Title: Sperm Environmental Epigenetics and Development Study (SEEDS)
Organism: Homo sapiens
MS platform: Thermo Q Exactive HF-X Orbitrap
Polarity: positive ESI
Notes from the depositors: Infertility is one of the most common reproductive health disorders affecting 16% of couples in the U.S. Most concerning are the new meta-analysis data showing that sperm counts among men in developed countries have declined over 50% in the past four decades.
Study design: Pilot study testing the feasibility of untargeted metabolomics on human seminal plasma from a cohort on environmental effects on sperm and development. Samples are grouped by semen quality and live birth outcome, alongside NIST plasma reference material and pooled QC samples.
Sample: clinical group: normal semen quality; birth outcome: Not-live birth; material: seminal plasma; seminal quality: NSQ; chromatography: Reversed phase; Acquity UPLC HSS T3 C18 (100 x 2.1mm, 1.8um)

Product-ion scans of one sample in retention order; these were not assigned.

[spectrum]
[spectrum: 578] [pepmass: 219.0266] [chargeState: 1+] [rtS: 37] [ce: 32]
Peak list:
62.982 = 8
82.944 = 7
84.081 = 4
85.084 = 4
86.993 = 8
90.977 = 3
159.051 = 100
159.081 = 3
177.061 = 58
201.068 = 2
202.056 = 6

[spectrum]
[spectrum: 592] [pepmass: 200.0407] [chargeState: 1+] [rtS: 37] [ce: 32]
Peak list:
83.956 = 28
99.295 = 26
103.508 = 25
192.224 = 29
200.041 = 100

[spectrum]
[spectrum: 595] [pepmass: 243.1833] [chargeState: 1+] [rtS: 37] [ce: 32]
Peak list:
104.107 = 100

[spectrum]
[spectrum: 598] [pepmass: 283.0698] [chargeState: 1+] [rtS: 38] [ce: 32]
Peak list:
50.237 = 1
51.767 = 1
78.103 = 1
266.066 = 2
283.069 = 100

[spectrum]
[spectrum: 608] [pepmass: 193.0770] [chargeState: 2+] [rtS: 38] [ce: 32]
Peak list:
53.791 = 13
84.069 = 23
84.081 = 16
87.055 = 15
88.039 = 25
95.060 = 21
97.076 = 19
98.024 = 15
98.079 = 41
110.071 = 100
140.555 = 22
144.043 = 72
150.019 = 31
154.553 = 38
156.076 = 41
163.558 = 26
208.072 = 15
236.064 = 13

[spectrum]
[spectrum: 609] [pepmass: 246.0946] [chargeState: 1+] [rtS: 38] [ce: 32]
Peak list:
60.081 = 1
84.045 = 1
104.107 = 100
105.111 = 100
129.103 = 1

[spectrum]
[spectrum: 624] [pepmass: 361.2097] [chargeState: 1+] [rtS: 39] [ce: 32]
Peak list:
76.141 = 5
94.053 = 4
104.107 = 100

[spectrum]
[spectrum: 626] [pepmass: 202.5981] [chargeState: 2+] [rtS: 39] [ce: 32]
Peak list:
58.066 = 2
70.065 = 2
72.081 = 2
84.044 = 7
84.081 = 7
87.056 = 2
97.027 = 2
100.039 = 2
102.055 = 2
105.056 = 2
112.086 = 3
112.112 = 57
129.103 = 3
129.139 = 100
130.050 = 7
140.070 = 2
142.051 = 2
150.018 = 3
156.065 = 2
157.061 = 2
175.119 = 3
185.055 = 3

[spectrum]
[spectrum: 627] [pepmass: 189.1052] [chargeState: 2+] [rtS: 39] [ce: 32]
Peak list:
56.050 = 50
57.818 = 15
58.066 = 18
63.371 = 15
74.060 = 92
84.044 = 100
84.081 = 100
102.055 = 18
126.058 = 19
129.103 = 95
130.052 = 22
130.086 = 80
134.238 = 14
147.113 = 39
158.172 = 16
208.788 = 15
221.113 = 13
258.147 = 62

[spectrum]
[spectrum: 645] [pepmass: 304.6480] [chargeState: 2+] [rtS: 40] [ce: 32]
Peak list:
56.050 = 15
60.056 = 12
70.065 = 33
74.060 = 63
84.044 = 27
84.081 = 31
102.055 = 11
129.102 = 100
140.070 = 17
142.948 = 37
168.067 = 10
175.119 = 41
185.091 = 12
198.974 = 28
203.103 = 49
216.134 = 28
216.985 = 45
231.098 = 17
287.136 = 23
295.642 = 15
304.649 = 17
378.199 = 42

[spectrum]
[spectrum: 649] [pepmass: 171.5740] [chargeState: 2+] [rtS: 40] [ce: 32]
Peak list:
56.050 = 4
70.066 = 3
84.044 = 15
85.029 = 4
88.039 = 4
89.071 = 5
98.060 = 33
103.058 = 11
108.044 = 5
110.072 = 14
117.055 = 44
117.556 = 4
124.040 = 12
125.043 = 44
126.055 = 100
140.058 = 13
144.066 = 4
154.049 = 6
176.082 = 18
204.077 = 9
213.098 = 6
279.108 = 3

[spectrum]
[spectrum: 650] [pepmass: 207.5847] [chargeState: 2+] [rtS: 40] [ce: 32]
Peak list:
74.060 = 12
81.034 = 15
84.044 = 100
98.984 = 18
102.055 = 16
109.028 = 34
110.072 = 45
120.066 = 17
130.048 = 41
134.060 = 19
153.066 = 31
156.077 = 19
161.060 = 12
167.063 = 22
176.082 = 38
189.088 = 12
190.068 = 28
204.077 = 14
221.102 = 18
249.098 = 31
267.109 = 24
333.117 = 11

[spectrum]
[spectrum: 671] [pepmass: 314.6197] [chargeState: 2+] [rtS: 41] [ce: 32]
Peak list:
70.029 = 24
84.044 = 64
84.081 = 26
88.039 = 100
110.071 = 92
129.067 = 14
129.102 = 18
133.061 = 34
221.103 = 18
269.812 = 21
270.147 = 13
276.797 = 19
282.472 = 55
282.806 = 30
284.670 = 24
302.151 = 31
302.485 = 20
339.692 = 23
340.189 = 42
340.689 = 14
404.217 = 27
431.273 = 25

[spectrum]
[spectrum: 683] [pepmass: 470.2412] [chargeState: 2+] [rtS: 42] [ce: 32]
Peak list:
84.044 = 6
84.081 = 4
88.039 = 6
101.071 = 8
110.072 = 16
129.103 = 5
133.061 = 17
221.104 = 4
227.067 = 4
244.092 = 7
339.695 = 4
403.725 = 4
404.217 = 7
412.725 = 5
425.718 = 5
431.274 = 10
461.235 = 4
461.727 = 8
462.234 = 4
470.242 = 100
568.333 = 11
696.392 = 4

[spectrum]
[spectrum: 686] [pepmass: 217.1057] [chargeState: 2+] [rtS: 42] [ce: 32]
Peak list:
60.056 = 3
70.065 = 6
84.044 = 100
85.048 = 3
102.055 = 8
112.087 = 4
116.071 = 9
143.579 = 5
154.061 = 3
158.092 = 4
167.082 = 2
175.119 = 27
195.078 = 4
199.095 = 19
199.597 = 3
208.102 = 3
227.102 = 4
252.098 = 2
269.125 = 4
286.151 = 45
287.151 = 6
304.161 = 19

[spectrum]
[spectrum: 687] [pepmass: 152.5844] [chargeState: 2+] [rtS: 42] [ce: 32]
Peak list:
56.050 = 11
60.056 = 11
69.034 = 3
69.438 = 2
70.065 = 17
84.044 = 76
85.029 = 10
85.048 = 3
97.065 = 3
98.066 = 6
101.043 = 3
107.049 = 3
112.063 = 3
112.087 = 17
116.071 = 17
121.068 = 22
129.582 = 16
130.099 = 6
144.073 = 3
158.093 = 8
175.119 = 100
176.122 = 6

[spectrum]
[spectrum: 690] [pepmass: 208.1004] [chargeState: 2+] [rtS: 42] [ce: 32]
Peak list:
60.056 = 3
70.065 = 8
84.044 = 100
85.048 = 3
102.055 = 4
112.087 = 4
115.087 = 3
116.071 = 10
129.066 = 2
143.579 = 4
154.061 = 5
158.093 = 4
167.082 = 2
175.119 = 22
195.077 = 2
199.095 = 5
227.102 = 4
252.097 = 3
269.125 = 4
286.151 = 34
287.149 = 5
304.161 = 12

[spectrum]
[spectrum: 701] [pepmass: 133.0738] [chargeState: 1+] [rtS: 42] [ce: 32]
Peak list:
87.055 = 2
88.059 = 3
90.055 = 57
91.059 = 100
92.060 = 3
115.069 = 3
116.053 = 2

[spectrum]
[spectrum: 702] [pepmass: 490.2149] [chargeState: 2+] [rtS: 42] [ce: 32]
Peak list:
84.044 = 8
84.081 = 22
88.039 = 12
102.055 = 4
110.071 = 41
129.102 = 21
133.061 = 24
167.093 = 7
195.088 = 16
227.066 = 6
244.093 = 11
266.165 = 5
276.155 = 11
314.136 = 6
416.688 = 16
417.191 = 5
424.188 = 5
432.706 = 5
481.208 = 10
481.707 = 6
490.215 = 100
607.293 = 4

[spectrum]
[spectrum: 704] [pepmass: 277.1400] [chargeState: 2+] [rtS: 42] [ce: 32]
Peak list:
70.065 = 13
84.081 = 39
85.084 = 5
88.039 = 12
110.071 = 100
116.035 = 5
127.087 = 11
129.102 = 53
130.086 = 5
132.577 = 6
134.045 = 25
147.113 = 8
148.116 = 7
155.082 = 9
167.093 = 11
195.088 = 31
210.623 = 7
219.626 = 14
226.154 = 11
268.627 = 9
277.140 = 58
416.215 = 7

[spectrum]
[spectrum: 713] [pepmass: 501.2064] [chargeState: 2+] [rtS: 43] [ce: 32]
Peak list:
84.081 = 16
88.040 = 8
110.071 = 100
129.102 = 14
133.061 = 10
225.097 = 8
253.094 = 17
321.653 = 12
385.699 = 34
386.202 = 12
390.215 = 11
427.671 = 13
436.679 = 15
443.212 = 16
443.702 = 10
483.170 = 9
491.719 = 18
492.217 = 30
492.711 = 9
505.239 = 11
518.306 = 10
633.329 = 15

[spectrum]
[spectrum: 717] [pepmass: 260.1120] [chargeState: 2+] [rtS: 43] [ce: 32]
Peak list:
70.029 = 13
84.045 = 23
84.081 = 26
87.055 = 17
88.039 = 54
98.984 = 52
104.107 = 21
106.050 = 25
129.066 = 100
129.102 = 60
130.050 = 24
147.077 = 11
147.113 = 18
173.021 = 40
175.119 = 16
209.093 = 22
226.123 = 13
227.064 = 14
243.073 = 11
244.131 = 14
260.109 = 17
290.146 = 20

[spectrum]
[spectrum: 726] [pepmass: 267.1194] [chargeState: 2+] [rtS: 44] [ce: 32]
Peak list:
70.065 = 23
84.044 = 50
87.055 = 52
110.071 = 26
112.087 = 20
136.040 = 40
169.576 = 29
175.119 = 100
206.084 = 34
209.083 = 37
215.089 = 30
220.082 = 53
221.102 = 31
228.595 = 47
229.088 = 34
232.081 = 42
249.102 = 54
250.092 = 47
272.136 = 18
290.146 = 69
419.188 = 25
457.168 = 19

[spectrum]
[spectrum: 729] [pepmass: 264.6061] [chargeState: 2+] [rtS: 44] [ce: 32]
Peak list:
84.044 = 15
84.081 = 7
88.039 = 32
110.072 = 24
130.087 = 6
132.077 = 100
133.060 = 8
136.039 = 7
147.113 = 12
156.077 = 25
186.077 = 7
189.575 = 13
198.578 = 12
217.077 = 14
226.083 = 52
226.584 = 9
229.567 = 8
246.099 = 11
247.087 = 7
249.099 = 12
267.110 = 14
396.155 = 9

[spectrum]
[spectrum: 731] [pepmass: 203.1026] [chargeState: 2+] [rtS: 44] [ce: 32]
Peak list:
60.044 = 5
70.065 = 3
84.044 = 21
84.081 = 7
96.044 = 9
97.029 = 3
98.060 = 10
109.029 = 4
112.112 = 22
116.071 = 4
125.582 = 7
126.055 = 56
127.039 = 4
129.139 = 40
130.050 = 7
138.055 = 100
144.066 = 47
162.581 = 4
168.066 = 19
172.109 = 3
185.585 = 3
186.076 = 16

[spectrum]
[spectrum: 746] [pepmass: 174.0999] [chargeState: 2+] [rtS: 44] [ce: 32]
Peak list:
60.056 = 9
70.066 = 10
82.065 = 6
84.045 = 29
84.081 = 50
85.070 = 8
105.584 = 24
110.060 = 9
116.071 = 11
119.581 = 100
120.083 = 11
127.979 = 8
128.070 = 16
129.103 = 6
130.051 = 7
130.098 = 6
142.584 = 30
155.974 = 6
165.587 = 8
167.119 = 6
195.114 = 11
218.151 = 6

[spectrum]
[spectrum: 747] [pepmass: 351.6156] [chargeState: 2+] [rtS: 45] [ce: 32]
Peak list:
126.055 = 13
130.526 = 5
133.028 = 7
140.002 = 6
142.525 = 7
145.028 = 6
154.034 = 5
158.013 = 4
172.044 = 7
175.039 = 4
181.050 = 14
181.542 = 6
184.045 = 16
190.547 = 13
193.050 = 29
200.023 = 10
204.087 = 5
223.059 = 8
232.065 = 35
232.567 = 4
241.071 = 100
241.573 = 13

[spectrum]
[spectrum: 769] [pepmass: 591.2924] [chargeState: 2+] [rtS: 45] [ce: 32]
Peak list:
84.044 = 6
84.081 = 3
87.055 = 5
101.071 = 3
110.072 = 12
115.050 = 3
129.103 = 4
132.077 = 10
209.056 = 3
226.082 = 6
243.108 = 5
358.137 = 3
431.273 = 7
546.766 = 3
568.333 = 7
574.266 = 3
582.290 = 3
582.779 = 11
583.277 = 5
591.293 = 100
824.449 = 3
939.480 = 4

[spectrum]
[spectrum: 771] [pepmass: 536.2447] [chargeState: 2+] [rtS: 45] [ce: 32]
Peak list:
84.081 = 3
110.071 = 29
129.103 = 4
253.094 = 8
315.052 = 4
321.652 = 5
368.120 = 3
385.700 = 19
386.203 = 4
390.211 = 6
436.680 = 4
443.212 = 18
443.720 = 4
472.197 = 7
491.720 = 4
500.724 = 8
505.234 = 5
518.295 = 7
527.240 = 12
527.730 = 7
536.246 = 100
633.329 = 9

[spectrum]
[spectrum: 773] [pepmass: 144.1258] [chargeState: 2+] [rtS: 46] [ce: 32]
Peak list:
58.065 = 51
69.033 = 39
72.044 = 26
72.080 = 25
81.033 = 22
84.081 = 68
98.060 = 100
99.044 = 98
100.076 = 58
109.028 = 25
126.055 = 49

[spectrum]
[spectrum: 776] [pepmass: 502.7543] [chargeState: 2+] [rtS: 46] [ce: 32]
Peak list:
84.044 = 15
84.081 = 42
102.055 = 8
129.102 = 100
130.050 = 17
147.077 = 23
175.118 = 12
186.124 = 13
200.105 = 6
231.098 = 6
234.108 = 17
240.134 = 6
290.146 = 22
373.712 = 12
419.219 = 11
422.206 = 6
438.236 = 5
440.217 = 9
493.748 = 75
494.249 = 34
502.754 = 84
618.318 = 10

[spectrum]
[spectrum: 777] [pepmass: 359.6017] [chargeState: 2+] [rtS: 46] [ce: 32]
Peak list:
84.044 = 98
102.055 = 28
110.072 = 49
126.055 = 75
138.054 = 49
141.067 = 36
145.061 = 31
156.077 = 75
159.076 = 50
168.067 = 27
186.079 = 33
187.073 = 52
191.068 = 35
204.086 = 79
215.996 = 36
227.068 = 37
257.021 = 100
266.079 = 32
284.085 = 62
302.098 = 96
341.111 = 28
342.098 = 45

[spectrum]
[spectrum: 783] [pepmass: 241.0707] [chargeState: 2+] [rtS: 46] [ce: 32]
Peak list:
84.044 = 100
84.081 = 2
102.055 = 3
126.055 = 1
129.065 = 1
130.050 = 66
130.086 = 2
140.002 = 1
167.081 = 3
184.043 = 2
193.049 = 1
195.076 = 4
213.088 = 2
223.070 = 2

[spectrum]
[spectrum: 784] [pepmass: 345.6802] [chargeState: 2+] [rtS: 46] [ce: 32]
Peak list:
56.050 = 5
70.065 = 16
74.060 = 17
84.044 = 14
84.081 = 14
102.055 = 6
110.072 = 14
112.087 = 9
127.087 = 4
129.102 = 10
130.050 = 4
140.072 = 4
166.114 = 14
173.092 = 17
175.120 = 16
203.103 = 8
230.635 = 16
231.096 = 4
323.667 = 8
337.169 = 4
345.680 = 100
443.236 = 5

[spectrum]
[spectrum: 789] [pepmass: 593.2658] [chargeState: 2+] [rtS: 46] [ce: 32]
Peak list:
84.081 = 3
87.055 = 4
110.071 = 19
129.102 = 3
159.076 = 11
187.071 = 4
253.093 = 5
385.699 = 7
390.211 = 5
500.231 = 3
505.234 = 4
518.307 = 5
520.214 = 2
520.707 = 3
529.219 = 8
535.754 = 5
584.262 = 8
584.755 = 9
585.249 = 3
593.266 = 100
633.332 = 5
770.392 = 4

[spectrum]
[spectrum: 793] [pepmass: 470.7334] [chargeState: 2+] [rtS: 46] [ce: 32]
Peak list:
84.044 = 6
84.081 = 5
88.039 = 8
110.071 = 26
129.102 = 7
133.061 = 20
221.104 = 4
227.066 = 4
244.093 = 9
249.099 = 3
284.669 = 7
340.188 = 3
404.217 = 4
404.708 = 8
413.220 = 6
426.211 = 4
431.275 = 10
461.728 = 4
462.223 = 7
470.734 = 100
568.332 = 10
697.374 = 4

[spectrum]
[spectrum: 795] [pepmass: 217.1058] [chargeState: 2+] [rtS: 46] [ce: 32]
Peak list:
70.065 = 15
72.081 = 15
84.044 = 100
84.081 = 6
102.055 = 12
106.050 = 19
112.087 = 12
116.071 = 7
130.050 = 36
139.584 = 10
162.587 = 17
175.119 = 29
176.585 = 16
181.096 = 6
185.590 = 10
195.125 = 6
199.100 = 8
199.588 = 12
208.593 = 6
286.151 = 26
287.142 = 6
304.161 = 24

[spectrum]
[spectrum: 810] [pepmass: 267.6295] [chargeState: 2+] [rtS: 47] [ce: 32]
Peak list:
56.049 = 2
74.060 = 8
84.044 = 17
95.060 = 2
110.071 = 59
111.074 = 3
156.077 = 51
157.080 = 3
166.062 = 8
175.119 = 5
176.082 = 27
177.084 = 2
203.103 = 3
204.076 = 8
221.103 = 66
221.152 = 3
222.107 = 6
231.091 = 3
249.098 = 100
250.101 = 13
304.160 = 7
433.205 = 5

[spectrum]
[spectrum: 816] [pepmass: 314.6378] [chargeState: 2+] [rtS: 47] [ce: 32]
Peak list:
70.029 = 21
84.044 = 35
84.080 = 21
88.039 = 100
110.071 = 81
129.103 = 15
133.061 = 35
197.104 = 11
221.104 = 16
264.467 = 12
270.141 = 27
282.800 = 64
283.134 = 31
283.469 = 11
284.670 = 21
302.480 = 28
302.812 = 19
340.184 = 18
404.215 = 12
404.709 = 21
405.208 = 12
431.270 = 16

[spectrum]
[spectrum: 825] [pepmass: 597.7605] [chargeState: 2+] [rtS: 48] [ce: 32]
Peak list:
84.044 = 4
84.081 = 11
105.066 = 22
110.071 = 20
129.102 = 13
167.094 = 3
181.061 = 7
191.066 = 6
195.088 = 11
216.097 = 13
244.096 = 3
266.161 = 3
276.157 = 8
413.203 = 3
470.242 = 3
490.223 = 5
524.236 = 9
588.754 = 7
589.260 = 6
597.762 = 100
607.289 = 4
979.414 = 7

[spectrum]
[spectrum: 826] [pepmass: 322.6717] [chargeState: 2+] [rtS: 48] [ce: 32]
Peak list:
84.044 = 10
84.081 = 34
96.044 = 16
126.055 = 14
129.102 = 74
155.975 = 17
173.985 = 41
174.967 = 22
185.985 = 62
197.985 = 27
211.552 = 9
215.996 = 100
216.997 = 10
227.995 = 14
234.005 = 9
239.995 = 14
276.017 = 94
276.081 = 9
277.021 = 14
294.029 = 23
322.673 = 54
405.207 = 15

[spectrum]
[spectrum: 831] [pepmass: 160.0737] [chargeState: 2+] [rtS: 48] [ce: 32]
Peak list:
51.359 = 2
54.042 = 3
55.054 = 12
60.081 = 41
68.576 = 3
72.167 = 3
83.049 = 8
96.044 = 12
101.060 = 100
107.552 = 6
110.072 = 15
114.054 = 5
119.049 = 4
130.555 = 8
132.959 = 3
136.076 = 8
142.050 = 7
156.076 = 6
172.608 = 3
224.410 = 3

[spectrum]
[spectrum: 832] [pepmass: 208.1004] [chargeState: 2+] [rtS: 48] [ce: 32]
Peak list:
60.056 = 3
62.060 = 3
70.065 = 7
84.044 = 100
85.048 = 3
102.055 = 5
110.072 = 3
112.087 = 4
116.071 = 9
143.579 = 3
154.062 = 5
156.078 = 3
175.119 = 21
199.095 = 4
227.103 = 4
249.098 = 4
252.098 = 3
267.108 = 3
269.124 = 4
286.151 = 33
287.149 = 5
304.161 = 11

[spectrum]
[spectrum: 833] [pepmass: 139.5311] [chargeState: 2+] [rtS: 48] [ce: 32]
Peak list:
56.965 = 13
69.034 = 21
70.037 = 20
82.065 = 12
83.049 = 9
83.069 = 10
84.044 = 19
94.065 = 21
95.049 = 12
95.086 = 10
96.044 = 46
97.048 = 100
98.061 = 20
98.976 = 48
100.516 = 9
112.076 = 46
116.986 = 12
121.029 = 9
121.521 = 8
122.060 = 37
126.055 = 22
158.013 = 21

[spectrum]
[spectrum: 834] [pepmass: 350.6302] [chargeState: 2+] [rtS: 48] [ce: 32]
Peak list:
84.044 = 42
84.081 = 17
101.071 = 14
110.072 = 100
126.055 = 66
129.103 = 45
130.051 = 45
130.086 = 30
138.055 = 27
147.077 = 82
147.113 = 11
168.066 = 17
186.076 = 11
187.061 = 29
204.088 = 30
253.093 = 39
368.125 = 21
399.159 = 11
483.137 = 10
514.182 = 17
612.192 = 9
629.217 = 26

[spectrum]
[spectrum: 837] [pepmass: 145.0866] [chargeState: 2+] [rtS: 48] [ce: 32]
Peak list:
53.039 = 4
56.050 = 3
57.034 = 4
69.034 = 11
70.065 = 6
71.049 = 19
81.034 = 9
83.013 = 6
83.050 = 3
84.960 = 8
85.028 = 14
87.044 = 5
97.029 = 4
99.044 = 100
99.066 = 3
100.076 = 3
101.023 = 4
115.039 = 2
127.039 = 33
127.058 = 5
128.071 = 3
130.983 = 2

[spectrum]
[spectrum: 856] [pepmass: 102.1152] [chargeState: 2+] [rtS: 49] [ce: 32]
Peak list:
55.018 = 1
56.022 = 3
56.050 = 33
57.034 = 5
57.058 = 4
57.070 = 2
58.065 = 9
60.045 = 100
60.081 = 1
71.073 = 20
72.081 = 10
74.060 = 2
84.016 = 11
84.044 = 12
84.081 = 5
84.960 = 9
85.028 = 28
85.065 = 5
85.089 = 8
87.068 = 15
112.112 = 8
129.139 = 1

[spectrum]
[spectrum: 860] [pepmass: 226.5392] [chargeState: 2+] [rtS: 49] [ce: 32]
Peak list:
60.045 = 16
84.044 = 68
84.081 = 26
102.055 = 18
110.072 = 16
126.055 = 100
130.525 = 18
139.531 = 38
140.986 = 32
156.981 = 14
158.997 = 24
165.587 = 20
174.992 = 20
180.534 = 18
181.061 = 32
201.006 = 15
209.062 = 14
210.990 = 23
228.042 = 68
228.999 = 100
230.979 = 22
248.992 = 25

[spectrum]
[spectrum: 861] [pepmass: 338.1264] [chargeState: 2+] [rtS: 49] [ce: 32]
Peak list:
70.065 = 6
96.044 = 7
116.071 = 8
121.029 = 25
126.055 = 13
138.055 = 100
139.059 = 5
144.065 = 6
151.039 = 6
167.034 = 19
168.065 = 42
170.081 = 5
179.034 = 9
186.077 = 12
196.060 = 5
197.043 = 14
200.038 = 5
204.087 = 28
214.072 = 6
217.064 = 23
274.092 = 25
366.141 = 15

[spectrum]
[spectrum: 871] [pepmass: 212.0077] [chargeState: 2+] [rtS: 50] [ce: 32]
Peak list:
80.049 = 40
84.045 = 15
85.029 = 44
108.015 = 14
110.071 = 41
121.005 = 46
122.013 = 100
124.087 = 10
130.011 = 24
131.018 = 49
135.003 = 10
140.986 = 51
142.999 = 16
144.007 = 66
156.076 = 25
156.999 = 25
158.005 = 62
158.996 = 15
166.002 = 47
167.010 = 36
179.999 = 21
193.998 = 12

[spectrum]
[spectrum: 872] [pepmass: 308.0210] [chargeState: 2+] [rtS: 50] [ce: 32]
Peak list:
85.028 = 10
101.023 = 8
121.005 = 11
122.012 = 32
129.019 = 7
130.010 = 5
131.017 = 13
140.987 = 12
143.000 = 5
144.008 = 20
153.014 = 5
158.005 = 28
166.003 = 11
167.010 = 23
179.999 = 19
189.005 = 26
193.998 = 14
203.002 = 47
203.504 = 5
212.008 = 100
212.510 = 15
230.980 = 5

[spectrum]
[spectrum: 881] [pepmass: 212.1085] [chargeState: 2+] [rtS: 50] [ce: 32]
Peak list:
70.065 = 18
80.049 = 70
84.044 = 27
85.029 = 35
110.072 = 100
121.004 = 28
122.013 = 81
124.087 = 19
130.010 = 15
131.018 = 45
140.986 = 42
144.008 = 49
154.061 = 16
156.077 = 62
157.001 = 18
158.005 = 54
158.997 = 14
166.003 = 31
167.010 = 28
180.000 = 19
189.106 = 24
212.106 = 70

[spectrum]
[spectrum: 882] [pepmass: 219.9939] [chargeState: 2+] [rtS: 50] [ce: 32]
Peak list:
84.082 = 26
85.028 = 63
101.024 = 32
113.079 = 38
126.055 = 29
127.983 = 38
128.991 = 48
130.050 = 32
132.066 = 38
132.958 = 42
142.050 = 64
150.988 = 100
151.994 = 26
156.065 = 44
164.983 = 62
172.537 = 23
172.953 = 41
173.988 = 70
174.076 = 42
174.968 = 30
201.956 = 61
202.069 = 41

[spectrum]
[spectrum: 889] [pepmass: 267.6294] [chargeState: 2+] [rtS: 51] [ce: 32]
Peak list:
74.060 = 4
84.044 = 13
95.061 = 2
110.071 = 68
111.075 = 3
116.071 = 1
156.077 = 57
157.081 = 4
166.061 = 9
175.119 = 3
176.082 = 30
176.117 = 2
177.084 = 3
203.101 = 2
204.076 = 9
221.103 = 66
222.106 = 7
231.091 = 2
249.098 = 100
250.100 = 12
304.163 = 3
433.203 = 2

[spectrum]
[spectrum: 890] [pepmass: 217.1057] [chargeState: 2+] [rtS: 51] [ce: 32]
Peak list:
70.065 = 9
72.081 = 18
84.044 = 100
84.081 = 6
102.055 = 10
112.087 = 8
116.070 = 8
129.102 = 4
130.050 = 19
139.584 = 4
143.579 = 5
162.587 = 9
170.914 = 5
175.120 = 28
176.584 = 8
199.096 = 18
199.589 = 8
217.105 = 9
286.151 = 31
287.148 = 7
304.161 = 21
315.167 = 5

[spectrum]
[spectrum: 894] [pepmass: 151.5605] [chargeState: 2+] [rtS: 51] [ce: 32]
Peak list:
56.942 = 24
72.937 = 41
74.953 = 35
82.053 = 17
86.953 = 19
88.932 = 13
88.968 = 65
90.948 = 26
95.061 = 10
100.932 = 15
102.948 = 10
104.963 = 100
107.049 = 11
107.552 = 24
110.072 = 47
118.943 = 37
119.049 = 10
120.057 = 14
130.555 = 28
132.958 = 35
133.052 = 11
147.044 = 26

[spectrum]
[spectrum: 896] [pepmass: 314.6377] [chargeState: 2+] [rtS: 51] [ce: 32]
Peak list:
70.029 = 21
74.060 = 13
84.044 = 50
84.081 = 14
88.039 = 100
110.071 = 91
120.066 = 16
129.102 = 12
133.061 = 48
220.119 = 11
221.103 = 24
239.113 = 15
240.097 = 11
249.098 = 27
257.126 = 15
267.601 = 25
276.113 = 33
282.802 = 17
306.125 = 12
340.188 = 11
350.143 = 17
368.159 = 17

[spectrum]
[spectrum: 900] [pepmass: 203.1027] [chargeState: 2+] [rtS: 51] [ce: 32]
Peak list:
60.045 = 10
70.065 = 8
84.044 = 41
84.080 = 13
85.028 = 6
100.039 = 6
112.112 = 59
114.066 = 5
115.070 = 8
116.071 = 51
126.055 = 79
129.102 = 4
129.139 = 100
130.086 = 4
138.055 = 37
140.070 = 10
142.050 = 6
144.066 = 23
168.064 = 9
185.092 = 7
186.076 = 9
203.100 = 21

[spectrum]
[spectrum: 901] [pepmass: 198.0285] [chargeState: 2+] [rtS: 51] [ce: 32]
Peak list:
57.034 = 16
60.081 = 17
84.044 = 44
85.028 = 41
95.060 = 88
98.974 = 16
110.071 = 12
124.076 = 24
139.530 = 14
140.985 = 23
144.027 = 21
153.031 = 11
154.134 = 100
156.076 = 12
158.004 = 12
158.995 = 31
174.991 = 12
188.924 = 11
189.022 = 14
230.980 = 12
248.993 = 26
249.096 = 12

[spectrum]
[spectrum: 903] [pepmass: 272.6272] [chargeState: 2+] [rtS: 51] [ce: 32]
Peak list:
70.065 = 83
96.045 = 33
98.024 = 77
98.985 = 27
99.055 = 35
110.071 = 44
112.087 = 59
113.071 = 51
116.071 = 24
141.066 = 94
150.019 = 25
175.119 = 100
207.590 = 27
221.588 = 23
234.596 = 24
242.593 = 43
243.107 = 29
255.601 = 28
264.112 = 24
290.147 = 38
370.136 = 62
484.178 = 33

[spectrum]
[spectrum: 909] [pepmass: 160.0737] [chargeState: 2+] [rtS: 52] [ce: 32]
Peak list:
55.055 = 12
60.081 = 47
83.049 = 9
101.060 = 100

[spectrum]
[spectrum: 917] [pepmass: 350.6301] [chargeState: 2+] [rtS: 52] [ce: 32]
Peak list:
70.029 = 22
84.045 = 48
84.081 = 15
88.039 = 52
99.055 = 16
101.071 = 17
110.071 = 100
124.040 = 29
126.055 = 23
130.050 = 23
138.055 = 60
141.066 = 18
159.077 = 21
168.066 = 27
186.077 = 23
204.087 = 43
253.092 = 34
324.898 = 14
399.845 = 18
405.521 = 20
429.197 = 15
629.215 = 25

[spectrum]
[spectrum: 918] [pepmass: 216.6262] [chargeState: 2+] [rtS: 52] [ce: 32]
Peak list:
70.065 = 9
72.081 = 44
74.060 = 14
84.044 = 100
84.081 = 11
102.055 = 11
112.087 = 7
116.070 = 7
129.102 = 11
130.050 = 14
130.086 = 8
143.578 = 7
147.112 = 9
154.086 = 5
170.916 = 5
175.119 = 25
185.589 = 5
199.096 = 19
204.136 = 10
286.151 = 40
304.161 = 22
315.167 = 13
